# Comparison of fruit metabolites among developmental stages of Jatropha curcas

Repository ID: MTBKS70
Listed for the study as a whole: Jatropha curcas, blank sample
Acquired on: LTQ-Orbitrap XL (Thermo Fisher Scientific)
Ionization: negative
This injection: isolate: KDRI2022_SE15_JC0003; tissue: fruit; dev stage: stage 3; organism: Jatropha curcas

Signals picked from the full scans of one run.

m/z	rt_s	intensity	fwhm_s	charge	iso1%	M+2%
704.050	349	8.6e4	11	-	-	-
267.963	351	6.3e5	7	-	-	-
341.015	351	5.7e5	7	-	-	-
606.073	351	5.5e5	13	1	20	-
265.067	351	4.0e5	7	-	-	-
288.996	351	3.9e5	10	-	-	-
254.939	351	3.6e5	10	-	-	-
384.079	351	3.1e5	8	-	-	-
170.902	351	3.1e5	8	-	-	-
256.936	351	3.1e5	11	-	-	-
162.954	351	2.9e5	23	-	-	-
205.963	351	2.7e5	8	-	-	-
378.971	351	2.1e5	7	-	-	-
303.023	351	1.5e5	7	-	-	-
168.007	351	1.2e5	7	-	-	-
115.004	351	1.1e5	8	-	-	-
404.916	351	9.0e4	10	-	-	-
386.973	351	8.2e4	10	-	-	-
443.811	351	7.8e4	6	-	-	-
183.035	353	5.5e5	7	-	-	-
350.965	353	4.6e5	11	-	-	-
197.022	353	3.8e5	10	-	-	-
284.942	353	2.8e5	11	-	-	-
222.025	353	2.4e5	7	-	-	-
343.020	353	1.9e5	7	-	-	-
500.971	353	1.7e5	5	-	-	-
352.962	353	1.6e5	8	-	-	-
1135.656	353	1.5e5	10	1	61	-
108.902	353	1.5e5	10	-	-	-
763.190	353	1.5e5	7	-	-	-
132.032	353	1.5e5	8	-	-	-
199.019	353	1.3e5	11	-	-	-
110.899	353	1.3e5	7	-	-	-
386.075	353	1.3e5	7	-	-	-
337.853	353	1.2e5	10	-	-	-
306.939	353	1.1e5	5	-	-	-
927.296	353	1.1e5	16	-	-	-
404.984	353	1.1e5	10	-	-	-
649.365	353	1.1e5	8	-	-	-
372.913	353	1.0e5	8	-	-	-
299.025	353	9.7e4	10	-	-	-
865.296	353	9.1e4	8	-	-	-
440.997	353	7.8e4	10	-	-	-
711.365	353	7.5e4	18	-	-	-
453.064	354	6.4e5	7	-	-	-
402.994	354	5.9e5	7	-	-	-
412.965	354	5.6e5	8	-	-	-
147.030	354	3.9e5	10	-	-	-
288.965	354	3.7e5	8	-	-	-
290.962	354	2.6e5	8	-	-	-
367.064	354	2.6e5	5	-	-	-
385.945	354	2.4e5	7	-	-	-
391.064	354	2.4e5	7	-	-	-
469.028	354	2.4e5	7	-	-	-
305.064	354	2.4e5	7	-	-	-
244.022	354	1.9e5	8	-	-	-
531.028	354	1.7e5	7	-	-	-
402.010	354	1.6e5	8	-	-	-
438.097	354	1.4e5	8	-	-	-
357.103	354	1.3e5	8	-	-	-
156.991	354	9.2e4	6	-	-	-
118.051	354	7.9e4	8	-	-	-
389.093	356	7.1e5	8	1	11	-
377.085	356	6.1e5	10	1	13	29
231.894	356	5.9e5	8	-	-	-
228.064	356	5.4e5	6	-	-	-
416.109	356	4.7e5	5	-	-	-
110.985	356	3.7e5	8	-	-	-
193.035	356	3.0e5	35	-	-	-
371.083	356	2.9e5	8	-	-	-
236.046	356	2.7e5	6	-	-	-
275.053	356	2.3e5	6	-	-	-
351.069	356	2.2e5	6	-	-	-
282.083	356	2.2e5	6	-	-	-
202.941	356	1.9e5	6	-	-	-
445.083	356	1.9e5	6	-	-	-
200.980	356	1.6e5	8	-	-	-
539.137	356	1.2e5	6	-	-	-
329.072	356	1.1e5	5	-	-	-
217.025	356	1.1e5	8	-	-	-
271.106	356	1.1e5	6	-	-	-
373.098	356	9.4e4	6	-	-	-
360.994	356	9.0e4	6	-	-	-
175.025	356	8.6e4	5	-	-	-
425.106	356	8.6e4	8	-	-	-
168.981	356	7.7e4	8	-	-	-
178.983	358	7.3e5	10	-	-	-
174.046	358	5.7e5	6	-	-	-
356.106	358	5.7e5	6	-	-	-
535.151	358	4.9e5	6	-	-	-
176.043	358	4.6e5	5	-	-	-
408.127	358	1.8e5	6	-	-	-
426.138	358	1.7e5	6	-	-	-
471.111	358	1.5e5	8	-	-	-
552.114	358	1.1e5	6	-	-	-
418.156	359	2.2e5	5	-	-	-
128.035	359	1.7e5	8	-	-	-
102.056	359	1.7e5	11	-	-	-
768.233	359	1.3e5	10	2	58	-
246.074	359	9.8e4	10	-	-	-
